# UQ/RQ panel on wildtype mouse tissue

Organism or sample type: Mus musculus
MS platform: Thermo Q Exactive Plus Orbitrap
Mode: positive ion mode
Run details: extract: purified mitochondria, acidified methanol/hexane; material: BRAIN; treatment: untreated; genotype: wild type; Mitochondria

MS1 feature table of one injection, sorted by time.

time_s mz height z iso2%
126 892.488 6.0e4 - -
126 751.553 7.3e4 - -
127 882.600 5.6e4 - -
127 804.571 1.1e5 - -
127 922.724 4.8e4 - -
127 740.524 8.5e4 - -
127 854.566 4.6e4 - -
127 941.485 4.2e4 - -
128 880.505 1.0e5 - -
128 772.076 4.3e4 - -
128 721.564 8.6e4 - -
128 741.525 4.3e4 - -
128 768.699 4.1e4 - -
128 804.557 1.2e5 - -
128 738.581 8.7e4 - -
128 842.574 7.5e4 - -
128 797.582 8.9e4 - -
128 805.561 6.8e4 - -
128 831.563 5.2e4 - -
128 734.353 1.6e5 - -
128 848.558 1.2e5 1 -
128 761.039 7.0e4 - -
128 780.055 6.5e4 - -
128 773.547 6.4e4 - -
129 814.684 1.2e5 - -
129 802.562 8.2e4 - -
129 735.847 7.2e4 - -
129 767.547 1.1e5 - -
129 875.729 7.3e4 - -
129 878.544 7.3e4 - -
129 863.520 5.5e4 - -
129 623.504 5.2e4 - -
129 762.878 4.6e4 - -
129 761.124 4.3e4 - -
129 885.544 1.4e5 - -
129 821.584 6.3e4 - -
129 751.546 1.0e5 - -
129 927.758 1.0e5 - -
129 907.605 4.9e4 - -
129 854.563 7.0e4 - -
129 759.072 4.1e4 - -
129 786.448 4.2e4 - -
129 834.257 4.1e4 - -
130 860.518 1.5e5 - -
130 850.561 1.3e5 - -
130 922.724 5.5e4 - -
130 851.544 5.2e4 - -
130 918.539 6.4e4 - -
130 767.054 6.2e4 - -
130 765.614 6.0e4 - -
130 803.560 5.1e4 - -
130 761.959 5.1e4 - -
130 864.515 4.6e4 - -
130 874.721 1.1e5 - -
130 830.574 1.2e5 - -
130 851.556 5.8e4 - -
130 797.591 9.1e4 - -
130 818.539 7.8e4 - -
130 824.616 6.3e4 - -
130 788.047 4.8e4 - -
130 735.303 7.4e4 - -
130 928.597 4.9e4 - -
130 749.592 7.8e4 - -
131 823.545 4.1e4 - -
131 761.124 4.5e4 - -
131 822.562 7.4e4 - -
131 831.563 4.7e4 - -
131 772.570 1.4e5 - -
131 797.580 9.7e4 - -
131 849.556 4.9e4 - -
131 775.555 1.1e5 - -
131 635.542 6.0e4 - -
131 837.425 4.0e4 - -
131 900.559 5.7e4 - -
131 814.687 1.2e5 - -
131 804.563 1.1e5 - -
131 788.044 5.0e4 - -
131 853.493 4.4e4 - -
131 803.559 4.0e4 - -
132 901.563 4.3e4 - -
132 863.521 5.4e4 - -
132 836.219 5.4e4 - -
132 854.578 4.3e4 - -
132 892.485 6.3e4 - -
133 721.568 6.6e4 - -
133 813.671 1.4e5 1 -
133 830.554 7.7e4 - -
133 775.555 1.1e5 - -
133 804.572 1.0e5 - -
133 797.583 9.8e4 - -
133 760.957 9.8e4 - -
133 802.568 7.5e4 - -
133 772.566 1.2e5 - -
133 824.606 5.5e4 - -
133 820.591 1.2e5 - -
133 861.517 7.9e4 - -
133 830.576 9.1e4 - -
133 852.520 4.6e4 - -
133 882.604 4.3e4 - -
133 880.500 9.8e4 1 -
133 817.547 6.9e4 - -
133 803.558 4.2e4 - -
133 818.535 5.8e4 - -
134 849.556 4.4e4 - -
134 889.586 8.0e4 - -
134 805.563 6.8e4 - -
134 831.563 4.8e4 - -
134 814.687 1.1e5 - -
134 862.522 7.5e4 - -
134 912.553 5.9e4 - -
134 854.554 4.5e4 - -
134 864.526 5.5e4 - -
134 868.519 4.5e4 - -
134 901.539 4.5e4 - -
134 846.535 5.1e4 - -
135 890.440 8.8e4 - -
135 749.590 6.8e4 - -
135 862.532 7.9e4 - -
135 759.583 1.5e5 - -
135 907.508 4.7e4 - -
135 941.483 4.6e4 - -
135 891.466 5.1e4 - -
135 849.556 4.4e4 - -
135 928.591 5.3e4 - -
136 881.512 8.1e4 - -
136 803.560 4.8e4 - -
136 773.559 4.3e4 - -
136 882.603 4.7e4 - -
136 759.576 1.5e5 - -
136 890.466 8.1e4 - -
136 823.540 5.2e4 - -
136 765.608 5.0e4 - -
136 813.577 1.5e5 - -
136 830.555 8.3e4 - -
136 797.577 7.7e4 - -
136 802.562 8.6e4 - -
136 836.416 4.5e4 - -
136 854.555 4.6e4 - -
137 816.543 7.1e4 - -
137 912.553 5.7e4 - -
137 831.553 4.1e4 - -
137 889.576 1.0e5 - -
137 875.496 8.0e4 - -
137 788.047 5.3e4 - -
137 810.911 5.3e4 - -
137 819.531 4.3e4 - -
137 849.549 5.1e4 - -
137 891.467 6.2e4 - -
137 804.568 1.0e5 - -
138 892.487 5.9e4 - -
138 861.496 9.6e4 - -
138 890.467 7.7e4 - -
138 857.579 7.3e4 - -
138 852.503 6.0e4 - -
138 816.550 9.0e4 - -
138 630.548 7.6e4 - -
138 878.539 6.3e4 - -
138 761.958 4.2e4 - -
138 875.726 5.3e4 - -
138 773.554 5.0e4 - -
138 772.075 4.6e4 - -
138 853.490 4.4e4 - -
139 864.532 5.2e4 - -
139 881.515 5.3e4 - -
139 654.547 4.6e4 - -
139 759.591 1.5e5 - -
139 881.506 9.2e4 - -
139 854.563 4.9e4 - -
139 775.555 9.6e4 - -
140 818.545 6.2e4 - -
140 773.566 5.6e4 - -
140 749.576 6.5e4 - -
140 852.504 4.9e4 - -
140 912.557 5.3e4 - -
140 824.603 5.5e4 - -
140 890.441 1.0e5 - -
140 760.957 1.0e5 - -
140 814.683 1.0e5 - -
140 925.511 6.3e4 - -
140 822.551 8.9e4 - -
141 890.467 9.3e4 - -
141 941.484 4.7e4 - -
141 824.609 5.8e4 - -
141 762.877 4.2e4 - -
141 765.611 5.1e4 - -
141 918.541 4.7e4 - -
141 893.466 5.9e4 - -
141 846.535 4.9e4 - -
141 772.074 4.5e4 - -
141 654.549 4.3e4 - -
141 854.560 4.9e4 - -
141 803.557 4.9e4 - -
141 907.500 4.9e4 - -
141 788.047 4.6e4 - -
142 818.528 8.0e4 - -
142 864.527 5.8e4 - -
142 849.550 5.6e4 - -
142 823.550 4.1e4 - -
142 890.442 1.1e5 - -
142 875.497 8.6e4 - -
